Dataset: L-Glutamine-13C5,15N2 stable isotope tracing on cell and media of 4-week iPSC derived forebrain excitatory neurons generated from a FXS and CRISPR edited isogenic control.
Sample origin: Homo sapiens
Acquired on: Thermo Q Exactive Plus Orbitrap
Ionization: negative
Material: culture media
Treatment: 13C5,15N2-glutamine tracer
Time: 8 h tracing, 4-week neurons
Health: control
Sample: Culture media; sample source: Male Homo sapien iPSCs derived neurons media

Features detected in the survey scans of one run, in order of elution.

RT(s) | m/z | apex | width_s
613 | 226.109 | 1.2e5 | 4
613 | 252.089 | 1.2e5 | 4
613 | 245.116 | 1.2e5 | 3
613 | 233.068 | 1.2e5 | 3
613 | 233.104 | 1.2e5 | 4
613 | 248.079 | 1.2e5 | 4
613 | 298.106 | 1.2e5 | 4
613 | 265.085 | 1.2e5 | 4
613 | 259.095 | 1.1e5 | 4
613 | 241.121 | 1.1e5 | 4
613 | 225.078 | 1.1e5 | 4
613 | 248.115 | 1.1e5 | 4
613 | 278.116 | 1.0e5 | 4
613 | 300.122 | 9.9e4 | 3
613 | 240.100 | 9.9e4 | 3
613 | 283.095 | 9.9e4 | 4
613 | 272.116 | 9.8e4 | 4
613 | 235.083 | 9.8e4 | 4
613 | 263.105 | 9.7e4 | 4
613 | 260.115 | 9.7e4 | 4
613 | 262.095 | 9.6e4 | 4
613 | 228.053 | 9.6e4 | 3
613 | 251.069 | 9.5e4 | 4
613 | 256.121 | 9.5e4 | 3
613 | 310.142 | 9.4e4 | 4
613 | 297.111 | 9.4e4 | 4
613 | 238.109 | 9.4e4 | 4
613 | 236.094 | 9.3e4 | 3
613 | 140.034 | 9.2e4 | 6
613 | 270.100 | 9.2e4 | 4
613 | 269.080 | 9.2e4 | 4
613 | 261.111 | 9.0e4 | 4
613 | 254.116 | 8.9e4 | 4
613 | 250.085 | 8.8e4 | 4
613 | 299.127 | 8.8e4 | 4
613 | 254.080 | 8.6e4 | 4
613 | 283.132 | 8.5e4 | 4
613 | 271.132 | 8.5e4 | 4
613 | 289.106 | 8.4e4 | 4
613 | 312.122 | 8.4e4 | 4
613 | 262.085 | 8.4e4 | 4
613 | 307.106 | 8.3e4 | 4
613 | 168.972 | 8.3e4 | 12
614 | 473.072 | 1.7e5 | 8
616 | 168.972 | 1.8e5 | 6
616 | 71.012 | 9.0e4 | 137
616 | 336.888 | 1.3e5 | 58
617 | 356.862 | 7.5e4 | 58
619 | 174.946 | 4.2e5 | 91
619 | 212.075 | 1.2e5 | 137
620 | 150.970 | 6.7e5 | 17
620 | 289.068 | 3.5e5 | 13
620 | 198.917 | 1.3e5 | 20
620 | 252.924 | 1.2e5 | 29
620 | 271.058 | 1.4e5 | 13
621 | 169.980 | 2.2e5 | 15
621 | 238.910 | 9.4e4 | 27
623 | 170.984 | 3.0e5 | 17
623 | 168.988 | 1.6e5 | 15
624 | 234.914 | 1.1e5 | 27
626 | 212.057 | 1.1e5 | 9
626 | 118.004 | 1.1e5 | 10
626 | 197.083 | 9.3e4 | 10
626 | 132.039 | 9.0e4 | 9
626 | 321.131 | 7.8e4 | 16
626 | 220.084 | 7.1e4 | 4
627 | 338.067 | 1.3e5 | 12
627 | 225.985 | 7.7e4 | 15
629 | 117.020 | 1.8e5 | 10
629 | 104.024 | 1.3e5 | 10
629 | 162.030 | 1.3e5 | 17
629 | 143.035 | 1.0e5 | 12
629 | 123.030 | 8.0e4 | 19
630 | 205.035 | 2.6e5 | 17
630 | 115.014 | 1.2e5 | 13
630 | 168.041 | 9.8e4 | 9
630 | 97.003 | 9.1e4 | 12
630 | 84.019 | 8.6e4 | 15
630 | 93.045 | 8.1e4 | 35
630 | 167.057 | 8.1e4 | 10
630 | 125.071 | 7.4e4 | 32
630 | 144.019 | 7.3e4 | 10
630 | 228.921 | 7.3e4 | 10
632 | 88.987 | 4.6e5 | 17
632 | 165.040 | 4.5e5 | 19
632 | 209.030 | 2.8e5 | 16
632 | 236.023 | 1.7e5 | 12
632 | 313.004 | 1.2e5 | 13
632 | 226.942 | 8.7e4 | 10
633 | 166.974 | 6.5e5 | 12
633 | 138.970 | 3.7e5 | 32
633 | 244.952 | 1.9e5 | 10
633 | 194.936 | 1.2e5 | 33
633 | 288.950 | 8.3e4 | 11
633 | 210.972 | 7.6e4 | 9
635 | 322.930 | 8.0e4 | 8
636 | 170.996 | 1.3e5 | 17
637 | 115.075 | 5.6e5 | 177
637 | 147.030 | 2.1e5 | 6
637 | 155.035 | 1.7e5 | 7
637 | 232.084 | 1.5e5 | 3
637 | 74.992 | 1.4e5 | 49
637 | 242.105 | 1.3e5 | 4
637 | 182.046 | 1.3e5 | 7
637 | 133.065 | 1.1e5 | 154
637 | 218.104 | 1.0e5 | 9
637 | 172.070 | 9.8e4 | 7
637 | 220.084 | 9.4e4 | 3
637 | 144.019 | 9.1e4 | 4
637 | 271.095 | 8.1e4 | 4
637 | 254.105 | 7.5e4 | 6
638 | 246.062 | 1.4e5 | 12
639 | 307.073 | 8.9e4 | 22
640 | 633.128 | 1.3e5 | 16
641 | 634.129 | 8.9e4 | 16
642 | 615.155 | 4.4e5 | 13
642 | 305.069 | 4.0e5 | 12
642 | 261.073 | 2.6e5 | 15
642 | 622.177 | 1.1e5 | 13
642 | 76.987 | 8.2e4 | 6
642 | 141.030 | 7.6e4 | 10
642 | 614.155 | 6.6e5 | 13
642 | 229.046 | 1.6e5 | 13
642 | 620.170 | 1.3e5 | 13
642 | 621.180 | 1.2e5 | 12
643 | 247.057 | 4.9e5 | 12
643 | 307.578 | 2.1e5 | 12
643 | 308.076 | 1.4e5 | 13
644 | 275.018 | 1.3e5 | 16
644 | 306.574 | 1.2e5 | 12
645 | 174.937 | 9.4e4 | 29
645 | 144.066 | 9.2e4 | 61
645 | 164.115 | 8.1e4 | 137
646 | 143.035 | 1.4e5 | 23
646 | 177.041 | 1.1e5 | 17
646 | 170.046 | 8.7e4 | 15
646 | 215.093 | 7.5e4 | 15
646 | 168.041 | 7.2e4 | 9
648 | 135.030 | 1.5e5 | 17
648 | 216.919 | 8.1e4 | 23
649 | 483.959 | 1.2e5 | 16
649 | 98.955 | 8.2e4 | 35
651 | 482.962 | 1.9e5 | 17
651 | 76.003 | 1.4e5 | 15
652 | 136.051 | 6.3e5 | 9
652 | 174.012 | 3.0e5 | 15
652 | 191.010 | 1.1e5 | 9
652 | 86.032 | 1.0e5 | 15
652 | 117.055 | 9.4e4 | 137
653 | 129.018 | 6.0e5 | 20
653 | 85.028 | 3.8e5 | 29
653 | 178.025 | 2.6e5 | 15
653 | 294.994 | 2.5e5 | 38
653 | 176.019 | 2.0e5 | 15
653 | 133.032 | 1.9e5 | 16
653 | 175.015 | 1.9e5 | 15
653 | 130.022 | 1.7e5 | 17
653 | 132.028 | 1.3e5 | 17
653 | 372.971 | 9.2e4 | 32
653 | 293.998 | 7.1e4 | 29
655 | 112.011 | 4.6e5 | 26
655 | 177.022 | 1.2e5 | 16
655 | 131.025 | 8.5e4 | 19
656 | 115.021 | 4.0e5 | 28
656 | 113.014 | 3.2e5 | 29
659 | 88.039 | 2.9e5 | 12
659 | 198.917 | 7.9e4 | 71
661 | 197.040 | 7.6e4 | 25
662 | 458.949 | 8.2e4 | 22
664 | 175.024 | 7.8e4 | 10
665 | 360.971 | 2.2e5 | 24
665 | 168.990 | 7.5e4 | 28
667 | 136.051 | 3.4e5 | 6
667 | 234.914 | 9.5e4 | 51
668 | 185.118 | 7.8e4 | 137
669 | 252.924 | 1.3e5 | 54
669 | 136.961 | 1.1e5 | 103
669 | 238.910 | 1.1e5 | 86
672 | 272.089 | 1.3e5 | 15
674 | 94.003 | 1.7e5 | 6
674 | 135.030 | 1.1e5 | 10
675 | 354.044 | 2.0e5 | 17
677 | 225.089 | 8.6e4 | 9
677 | 369.000 | 8.0e4 | 17
678 | 260.893 | 9.2e4 | 81
678 | 156.056 | 8.7e4 | 10
678 | 158.035 | 7.6e4 | 9
678 | 162.078 | 7.6e4 | 9
678 | 89.013 | 7.4e4 | 10
680 | 131.035 | 6.4e5 | 10
680 | 136.051 | 5.2e5 | 12
680 | 205.073 | 8.5e4 | 20
680 | 199.062 | 7.9e4 | 13
680 | 159.030 | 7.5e4 | 19
680 | 146.054 | 7.2e4 | 10
687 | 133.013 | 3.4e5 | 112
688 | 131.035 | 5.8e5 | 6
688 | 422.088 | 1.3e5 | 13
688 | 190.073 | 1.3e5 | 7
688 | 210.078 | 1.2e5 | 9
